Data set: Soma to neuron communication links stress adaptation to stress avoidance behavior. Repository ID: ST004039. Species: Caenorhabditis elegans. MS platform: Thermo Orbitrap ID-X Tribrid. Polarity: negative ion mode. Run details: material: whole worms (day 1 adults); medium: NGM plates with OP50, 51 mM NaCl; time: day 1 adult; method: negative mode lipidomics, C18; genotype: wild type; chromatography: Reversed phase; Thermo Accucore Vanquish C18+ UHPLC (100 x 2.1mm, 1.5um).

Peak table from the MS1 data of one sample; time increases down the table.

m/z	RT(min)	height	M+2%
834.5281	9.45	2.0e5	-
697.4813	9.45	8.2e4	-
742.5029	9.45	7.1e4	-
485.4572	9.48	4.3e5	-
752.5222	9.48	1.9e5	-
850.5591	9.50	4.1e5	-
762.5653	9.50	8.0e4	-
699.4796	9.50	7.7e4	-
599.4463	9.50	7.3e4	-
369.2279	9.50	5.4e4	-
864.5200	9.53	2.7e5	-
810.5279	9.53	1.9e5	-
760.5490	9.53	8.7e4	-
659.4662	9.53	8.5e4	-
864.5049	9.53	6.4e4	-
442.3898	9.56	3.0e5	-
349.1864	9.56	5.5e4	-
744.5539	9.56	5.1e4	-
366.3374	9.58	5.2e5	-
791.4862	9.58	2.1e5	-
566.4787	9.58	1.5e5	-
740.5231	9.58	1.5e5	-
772.5127	9.61	4.4e5	33
946.5774	9.61	1.9e5	-
784.5119	9.61	9.7e4	-
758.5333	9.61	9.0e4	-
629.5358	9.63	2.4e5	-
734.4973	9.63	1.1e5	-
381.3734	9.63	5.7e4	-
761.5808	9.66	2.4e5	-
371.2436	9.66	8.2e4	-
325.2747	9.66	6.7e4	-
643.5150	9.68	3.2e5	-
792.5177	9.68	3.1e5	-
788.5436	9.68	6.8e4	-
362.1898	9.68	5.1e4	-
739.5393	9.71	2.9e5	-
760.5123	9.71	2.3e5	-
884.5618	9.71	8.6e4	-
816.5533	9.76	1.1e5	-
806.5335	9.78	6.4e4	-
752.5228	9.81	4.1e5	14
878.5904	9.81	2.4e5	15
922.5780	9.81	1.3e5	-
300.1532	9.81	5.4e4	-
764.5230	9.83	4.2e5	-
755.4860	9.83	1.0e5	-
416.2004	9.83	5.4e4	-
416.2368	9.83	5.3e4	-
443.3011	9.83	5.1e4	-
747.4966	9.86	3.7e5	-
742.5379	9.86	8.9e4	-
501.4156	9.86	8.1e4	-
463.2545	9.86	6.5e4	-
681.4731	9.86	5.5e4	-
700.3235	9.89	1.3e5	-
418.2160	9.89	7.6e4	-
258.1426	9.89	5.1e4	-
972.5933	9.91	1.2e5	-
872.5410	9.91	9.3e4	-
469.2440	9.91	5.1e4	-
739.4787	9.94	1.2e5	-
740.5231	9.94	1.1e5	-
792.5179	9.94	6.7e4	-
349.1864	9.94	5.6e4	-
465.2338	9.94	5.4e4	-
686.4758	9.99	2.6e5	-
788.5227	9.99	2.4e5	-
897.5473	9.99	1.0e5	-
591.3383	9.99	5.9e4	-
723.4962	10.01	5.2e4	-
761.5802	10.04	2.1e5	-
750.5072	10.04	2.1e5	-
810.5286	10.04	1.5e5	-
766.5382	10.06	4.9e5	11
818.4947	10.06	2.0e5	-
730.5021	10.06	1.4e5	-
1480.0378	10.06	1.3e5	-
517.3016	10.06	1.1e5	-
439.3790	10.06	9.8e4	-
413.2541	10.06	6.7e4	-
573.2914	10.06	5.8e4	-
545.3329	10.06	5.4e4	-
733.5022	10.09	1.9e5	-
876.5742	10.09	7.4e4	-
471.2960	10.09	5.7e4	-
323.1499	10.09	5.5e4	-
290.1325	10.09	5.2e4	-
778.5384	10.11	3.9e5	16
756.5177	10.11	2.9e5	-
776.5226	10.11	1.1e5	-
669.4733	10.11	1.1e5	-
589.3223	10.11	1.1e5	-
848.5430	10.11	8.2e4	-
1323.8293	10.11	7.3e4	-
427.1970	10.11	7.3e4	-
590.3246	10.11	7.2e4	-
499.2909	10.11	7.0e4	-
515.3222	10.11	6.4e4	-
507.2446	10.11	6.0e4	-
